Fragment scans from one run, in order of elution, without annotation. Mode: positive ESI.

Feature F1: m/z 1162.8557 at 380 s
(184.0727,9)
(758.5698,100)
(759.5736,48)
(760.5814,4)
(780.5500,5)
(781.5420,4)
(781.5756,3)
(782.5677,14)
(783.5712,8)
(784.5919,10)
(785.5885,6)
(806.5702,4)
(807.5731,5)
(808.5861,49)
(809.5952,28)
(1162.8433,24)

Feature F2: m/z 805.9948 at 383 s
(146.9806,4)
(184.0731,97)
(185.0762,6)
(621.4829,7)
(622.4889,32)
(623.5020,28)
(647.5022,5)
(721.4805,4)
(745.4744,8)
(746.4811,26)
(747.4998,26)
(747.5698,13)
(759.5850,7)
(771.5045,5)
(772.4871,7)
(780.5524,42)
(781.5563,27)
(783.5715,5)
(784.5873,74)
(785.5874,100)
(786.5965,49)
(787.5820,4)

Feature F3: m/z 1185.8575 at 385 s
(184.0737,1)
(623.4957,3)
(721.4615,2)
(747.5066,3)
(748.5010,1)
(758.5656,5)
(780.5528,19)
(781.5543,10)
(782.5695,4)
(783.5555,2)
(784.5813,5)
(785.5971,2)
(804.5497,5)
(805.5608,3)
(806.5687,36)
(807.5714,19)
(808.5784,3)
(820.5843,2)
(830.5643,3)
(831.5641,1)
(843.5555,1)
(1185.8486,100)

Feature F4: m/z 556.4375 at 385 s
(89.0612,3)
(131.0669,1)
(133.0849,5)
(177.1108,3)
(189.1583,1)
(239.1475,1)
(256.2569,1)
(259.2367,2)
(265.1600,1)
(282.2829,3)
(300.2761,1)
(300.2924,1)
(369.3535,10)
(371.2258,29)
(538.4927,1)
(538.5085,6)
(538.5266,2)
(539.4031,5)
(539.4224,2)
(556.4436,100)

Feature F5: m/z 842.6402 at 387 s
(184.0733,10)
(659.5050,7)
(783.4975,9)
(784.5881,100)

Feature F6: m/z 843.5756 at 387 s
(184.0737,10)
(660.5089,7)
(784.4997,10)
(784.5889,6)
(785.5917,100)
(843.5743,89)

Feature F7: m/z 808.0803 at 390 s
(124.9997,2)
(184.0732,100)
(624.5046,6)
(748.4998,6)
(784.5860,7)
(785.5897,7)
(806.0146,3)
(806.5707,9)
(808.0718,7)

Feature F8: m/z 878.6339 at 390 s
(184.0732,10)
(820.5869,100)
(878.6341,31)

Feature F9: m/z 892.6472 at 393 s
(184.0727,9)
(807.5755,3)
(809.5954,3)
(834.6030,100)
(892.6566,26)

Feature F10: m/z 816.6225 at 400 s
(184.0722,23)
(633.5250,8)
(756.5446,5)
(757.5125,29)
(758.5709,100)

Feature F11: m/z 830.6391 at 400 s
(184.0719,14)
(647.5031,11)
(771.4927,13)
(772.5837,100)

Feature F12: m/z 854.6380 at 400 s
(184.0728,11)
(671.5046,2)
(796.5845,100)
(854.6396,29)

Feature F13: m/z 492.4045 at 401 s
(100.1133,5)
(102.0752,2)
(102.1283,100)
(149.0254,6)
(167.0471,3)
(251.0470,14)
(307.1075,14)
(363.1776,23)
(383.0219,4)
(417.9391,2)
(419.2359,33)
(475.2979,45)
(475.3282,3)
(492.4026,57)

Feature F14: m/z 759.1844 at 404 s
(124.9961,3)
(184.0729,100)
(185.0746,8)
(734.5653,6)
(735.5767,4)
(756.5488,8)
(757.5511,2)

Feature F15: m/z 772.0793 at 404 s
(146.9805,2)
(184.0718,52)
(185.0803,2)
(478.3307,3)
(504.3487,2)
(577.5197,6)
(599.4995,13)
(600.5068,8)
(723.4960,14)
(724.5004,14)
(760.5826,100)
(761.5891,89)
(761.6335,3)
(763.5848,2)
(772.0756,38)

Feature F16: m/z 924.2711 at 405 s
(221.0828,1)
(223.0657,2)
(266.9997,2)
(281.0517,6)
(297.0760,1)
(341.0164,8)
(355.0704,23)
(371.1027,23)
(415.0442,1)
(429.0887,16)
(429.1153,2)
(445.1178,15)
(503.1115,4)
(519.1387,4)
(577.1257,1)
(593.1491,1)
(651.1345,1)
(836.6046,2)
(837.5980,3)
(889.2303,9)
(889.2695,1)
(924.2694,100)

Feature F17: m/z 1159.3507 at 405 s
(184.0742,1)
(478.3292,1)
(504.3522,2)
(760.5646,3)
(760.5894,9)
(761.5916,14)
(762.5957,8)
(763.5767,1)
(774.5932,2)
(779.5566,2)
(782.5604,1)
(1018.2218,2)
(1159.3539,100)

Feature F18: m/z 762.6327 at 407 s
(124.9998,4)
(184.0733,100)
(185.0764,41)
(186.0778,18)
(385.2748,2)
(760.1590,5)

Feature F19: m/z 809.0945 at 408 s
(146.9812,4)
(184.0730,100)
(185.0770,5)
(599.5025,5)
(603.5335,7)
(625.5165,23)
(673.5206,10)
(674.5217,9)
(723.4960,8)
(724.4919,5)
(749.5108,24)
(760.5854,63)
(761.5895,55)
(782.5673,58)
(783.5733,51)
(784.5760,5)
(786.5999,4)
(787.6161,4)
(788.6047,4)
(797.5127,11)
(798.5108,9)
(809.0831,44)

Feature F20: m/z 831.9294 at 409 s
(184.0729,35)
(185.0744,4)
(648.5766,3)
(773.5051,3)
(786.5991,6)
(810.6010,80)
(811.6048,100)
(812.6080,38)
(831.9323,2)

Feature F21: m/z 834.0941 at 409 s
(184.0732,100)
(649.5152,3)
(650.5212,13)
(774.5134,11)
(810.5990,5)
(811.6056,6)
(831.9445,3)
(832.5850,8)
(834.0908,6)

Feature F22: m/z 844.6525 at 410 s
(184.0734,13)
(786.6027,100)
(844.6517,28)

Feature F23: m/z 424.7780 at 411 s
(86.0971,3)
(124.9964,3)
(163.0205,4)
(323.2317,3)
(343.1957,100)
(424.7768,32)

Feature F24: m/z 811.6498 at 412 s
(86.0971,4)
(124.9992,10)
(184.0721,100)
(184.8548,2)
(184.9600,4)
(185.0744,37)
(524.3697,3)
(525.3733,4)
(527.3323,2)
(809.0166,20)

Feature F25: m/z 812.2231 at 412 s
(86.0967,2)
(124.9991,5)
(184.0726,100)
(185.0757,20)
(186.0766,4)

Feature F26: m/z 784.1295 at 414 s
(124.9956,5)
(184.0728,100)
(185.0704,10)

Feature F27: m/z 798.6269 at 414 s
(184.0736,100)
(185.0759,5)
(391.2844,4)
(502.3286,3)
(625.5164,6)
(626.5254,7)
(627.5247,4)
(629.5486,3)
(739.4666,3)
(749.5032,9)
(750.5127,11)
(751.5133,4)
(786.6004,80)
(787.6044,78)
(788.6069,41)

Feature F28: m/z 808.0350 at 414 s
(184.0734,37)
(185.0786,4)
(625.5151,5)
(749.5103,6)
(786.5997,63)
(787.6030,100)
(788.6073,45)

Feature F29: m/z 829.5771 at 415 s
(184.0746,9)
(465.3463,8)
(506.3655,8)
(526.3297,8)
(646.4731,1)
(650.5203,1)
(668.3103,1)
(677.4586,1)
(677.4807,1)
(687.4359,6)
(688.2711,1)
(770.4970,2)
(771.5885,2)
(771.6552,2)
(787.6199,1)
(810.5699,3)
(810.6003,16)
(811.6904,2)
(813.0743,1)
(824.5748,1)
(825.5509,1)
(829.5746,100)

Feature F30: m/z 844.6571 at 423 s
(184.0727,10)
(786.6019,100)
(844.6526,27)

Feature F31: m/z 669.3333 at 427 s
(117.1039,1)
(118.1225,3)
(264.2644,9)
(295.2938,1)
(295.3056,5)
(339.9966,4)
(491.3564,2)
(534.5338,17)
(669.3358,100)

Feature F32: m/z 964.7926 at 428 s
(413.2676,19)
(574.5194,100)
(964.7979,54)

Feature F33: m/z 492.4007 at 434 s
(60.0833,2)
(100.1131,5)
(102.1284,100)
(149.0246,4)
(251.0437,7)
(307.1074,7)
(363.1694,21)
(419.2332,15)
(475.2888,20)
(475.3125,17)
(492.4051,61)

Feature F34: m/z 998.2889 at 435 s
(221.0898,1)
(223.0728,1)
(267.0027,2)
(281.0500,6)
(295.0998,1)
(297.0872,2)
(341.0176,6)
(355.0732,17)
(371.1040,18)
(429.0909,12)
(445.1224,10)
(503.1104,7)
(519.1401,2)
(667.1710,1)
(741.1901,1)
(762.6177,1)
(947.2227,1)
(963.2583,11)
(963.2892,2)
(980.5950,1)
(981.5576,1)
(998.2942,100)

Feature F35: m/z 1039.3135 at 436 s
(59.0602,1)
(59.0680,2)
(309.2805,9)
(784.5532,4)
(784.5947,5)
(1039.3154,100)

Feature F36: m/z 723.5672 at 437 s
(580.5366,25)
(581.5424,19)
(582.5453,100)
(723.5649,87)

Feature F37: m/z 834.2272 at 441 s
(184.0727,89)
(223.0636,9)
(266.9988,11)
(281.0516,23)
(297.0823,8)
(341.0172,17)
(355.0696,89)
(371.1007,100)
(429.0887,38)
(445.1178,49)
(447.0971,8)
(650.5798,39)
(651.5305,28)
(651.5874,33)
(774.5773,45)
(775.5638,82)

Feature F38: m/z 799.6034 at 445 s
(149.0225,3)
(184.0734,100)
(391.2851,8)
(392.2875,8)
(627.5259,4)
(751.5269,6)
(781.6600,4)
(788.6154,51)

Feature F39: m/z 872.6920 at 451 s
(184.0730,10)
(814.6330,100)

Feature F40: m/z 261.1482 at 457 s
(98.9733,100)
(98.9894,34)
(99.9795,17)
(140.0014,35)
(141.0356,60)
(143.0538,41)
(159.0329,75)
(200.9718,24)
(201.0388,36)
(201.0619,24)
(201.0949,36)
(244.1661,40)
(244.1859,13)

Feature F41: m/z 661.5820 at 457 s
(133.1023,3)
(189.1650,2)
(203.1773,6)
(204.1831,3)
(259.2379,2)
(260.2423,3)
(265.2566,3)
(266.2579,3)
(269.2260,8)
(270.2315,6)
(287.2368,11)
(288.2411,11)
(337.2742,4)
(338.2809,6)
(339.2884,100)
(340.2933,100)
(361.2734,12)
(362.2763,19)
(625.5199,2)
(626.5209,54)
(644.5331,75)

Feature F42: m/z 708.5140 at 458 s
(439.2010,5)
(495.2646,20)
(551.3290,25)
(607.3917,38)
(663.4531,73)
(708.5125,100)

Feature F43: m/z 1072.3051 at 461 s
(207.0349,1)
(221.0816,1)
(266.9941,1)
(281.0525,4)
(297.0861,2)
(341.0197,4)
(355.0715,14)
(369.1267,1)
(371.1004,15)
(415.0384,2)
(429.0883,9)
(445.1236,11)
(503.1063,5)
(519.1371,3)
(664.4427,1)
(664.4612,2)
(665.4545,2)
(680.4968,1)
(799.1828,1)
(1012.6170,1)
(1037.2776,10)
(1072.3075,100)

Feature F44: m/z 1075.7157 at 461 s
(413.2692,11)
(685.4352,68)
(835.6877,2)
(1015.6456,4)
(1015.6727,2)
(1075.7053,100)

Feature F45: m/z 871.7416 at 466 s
(184.0731,15)
(813.6859,100)
(871.7386,21)

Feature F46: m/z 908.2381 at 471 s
(207.0316,1)
(223.0645,2)
(266.9993,3)
(281.0493,4)
(297.0827,2)
(299.0610,1)
(341.0187,5)
(355.0699,17)
(371.1011,20)
(429.0890,9)
(445.1190,14)
(447.0959,1)
(490.3589,1)
(503.1060,1)
(519.1410,2)
(521.1277,1)
(835.6598,1)
(908.2388,100)

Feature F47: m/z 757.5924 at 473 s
(184.0662,1)
(193.0502,1)
(336.3312,1)
(337.2734,11)
(338.2731,9)
(366.2993,2)
(389.1984,3)
(392.2970,2)
(393.2953,1)
(420.3228,8)
(420.3565,1)
(421.3288,9)
(460.2911,1)
(461.2834,1)
(484.3760,1)
(495.3602,1)
(501.3657,4)
(616.5541,2)
(616.5794,10)
(739.5875,6)
(740.5393,1)
(757.5887,100)

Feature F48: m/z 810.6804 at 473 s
(184.0730,69)
(264.2697,20)
(612.6064,15)
(627.5388,7)
(627.5906,13)
(630.6208,48)
(648.6303,5)
(669.6130,14)
(751.5786,33)
(792.6736,100)

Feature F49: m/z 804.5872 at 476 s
(184.0739,16)
(185.0756,7)
(369.3545,7)
(385.2764,4)
(413.2657,86)
(414.2689,100)
(505.3467,5)
(531.3649,4)
(577.5174,10)
(621.4597,4)
(621.4855,12)
(663.5641,8)
(745.4767,15)
(761.5422,18)

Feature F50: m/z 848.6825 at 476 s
(184.0728,49)
(665.5944,5)
(667.6406,5)
(668.6500,12)
(685.6649,6)
(686.6605,19)
(690.4925,5)
(788.5697,6)
(789.4866,17)
(789.5715,35)
(790.6307,100)
(835.6644,5)
(845.9356,6)

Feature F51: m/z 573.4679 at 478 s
(59.0630,29)
(101.1105,3)
(356.2894,11)
(370.3470,8)
(453.2003,7)
(573.4603,100)

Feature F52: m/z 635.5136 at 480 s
(59.0635,12)
(88.1157,2)
(102.1269,2)
(133.0831,1)
(245.1033,2)
(292.2345,1)
(369.3482,3)
(488.4275,2)
(618.5190,9)
(635.5081,100)

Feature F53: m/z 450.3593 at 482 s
(59.0621,63)
(60.0627,4)
(60.0816,6)
(88.1142,5)
(149.0242,6)
(162.9456,10)
(264.2668,9)
(288.2013,3)
(391.2890,4)
(411.3117,21)
(420.3204,100)
(420.8171,4)

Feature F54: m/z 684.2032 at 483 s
(147.0651,1)
(207.0317,3)
(221.0835,6)
(266.9990,2)
(281.0511,4)
(295.1023,1)
(324.9845,1)
(341.0186,21)
(355.0709,13)
(400.9838,2)
(415.0426,1)
(429.0894,30)
(445.1216,1)
(475.0009,1)
(489.0603,1)
(684.2036,100)

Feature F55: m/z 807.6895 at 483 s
(88.1131,2)
(184.0723,5)
(387.2918,1)
(388.2930,1)
(618.6140,1)
(624.6260,5)
(720.6096,1)
(747.5570,1)
(748.6215,15)
(790.6321,1)
(805.1234,1)
(807.6885,100)

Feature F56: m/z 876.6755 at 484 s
(184.0736,11)
(489.3592,1)
(547.4641,1)
(557.4167,1)
(577.5311,2)
(579.5455,1)
(603.5345,2)
(613.4764,1)
(717.5647,1)
(788.6177,1)
(789.6016,1)
(789.6351,1)
(809.4240,1)
(809.4722,1)
(818.6356,2)
(818.6821,1)
(841.6448,1)
(841.6912,2)
(859.6411,1)
(859.6848,1)
(873.9312,1)
(876.6810,100)

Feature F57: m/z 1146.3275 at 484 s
(267.0016,2)
(281.0489,4)
(309.2804,2)
(341.0071,1)
(341.0328,1)
(355.0736,14)
(371.1017,11)
(429.0908,12)
(445.1058,1)
(445.1266,6)
(503.1099,5)
(519.1365,1)
(577.1208,1)
(741.1724,1)
(823.6387,2)
(823.6752,4)
(889.2404,2)
(1086.6125,1)
(1095.2883,1)
(1111.2806,12)
(1111.3414,2)
(1146.3293,100)

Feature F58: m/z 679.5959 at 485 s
(59.0628,16)
(88.1123,4)
(294.2771,1)
(369.3407,1)
(369.3621,1)
(370.3398,2)
(379.2895,1)
(384.3185,1)
(413.2707,1)
(490.3895,2)
(511.2473,1)
(581.5519,2)
(602.6026,1)
(603.5887,2)
(603.5991,1)
(621.5966,1)
(643.6181,2)
(661.5864,1)
(661.6328,2)
(662.4532,5)
(662.5401,1)
(679.5958,100)

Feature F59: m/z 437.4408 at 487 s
(88.1130,92)
(113.1337,4)
(149.0218,71)
(150.0270,35)
(167.0330,14)
(168.0344,4)
(256.9624,15)
(261.1403,4)
(279.1596,3)
(280.1643,12)
(350.3400,17)
(391.2773,5)
(392.2891,100)
(420.3634,8)
(437.4472,68)

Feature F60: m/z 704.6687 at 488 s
(59.0599,6)
(151.1144,2)
(175.1494,3)
(184.0733,37)
(190.1595,5)
(193.0834,4)
(233.2289,6)
(273.2473,6)
(283.2673,6)
(317.2102,20)
(318.2104,14)
(335.2217,43)
(336.2273,32)
(369.3502,74)
(370.3524,93)
(381.2793,2)
(704.6682,100)

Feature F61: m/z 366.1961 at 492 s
(88.1138,36)
(201.0431,11)
(203.0509,2)
(223.1131,5)
(246.1016,2)
(279.0945,100)

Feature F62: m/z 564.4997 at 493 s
(88.1136,5)
(123.0447,21)
(165.0558,79)
(173.0753,5)
(183.0572,8)
(221.1174,4)
(361.1782,2)
(361.1919,9)
(407.3542,8)
(414.2600,4)
(435.3484,83)
(465.4838,2)
(491.3997,18)
(491.4193,49)
(504.2393,4)
(519.4821,18)
(546.5521,2)
(547.3162,9)
(547.4401,7)
(547.4655,7)
(547.4893,11)
(564.4926,100)

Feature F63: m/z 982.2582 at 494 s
(207.0321,1)
(223.0632,2)
(267.0002,3)
(281.0512,5)
(297.0836,2)
(341.0195,6)
(355.0710,19)
(371.1012,18)
(415.0243,1)
(429.0885,10)
(445.1207,12)
(503.1070,2)
(519.1367,3)
(593.1536,1)
(837.6953,1)
(982.2577,100)

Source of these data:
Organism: Rattus norvegicus
Run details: method: RP LC-QTOF; material: plasma
Data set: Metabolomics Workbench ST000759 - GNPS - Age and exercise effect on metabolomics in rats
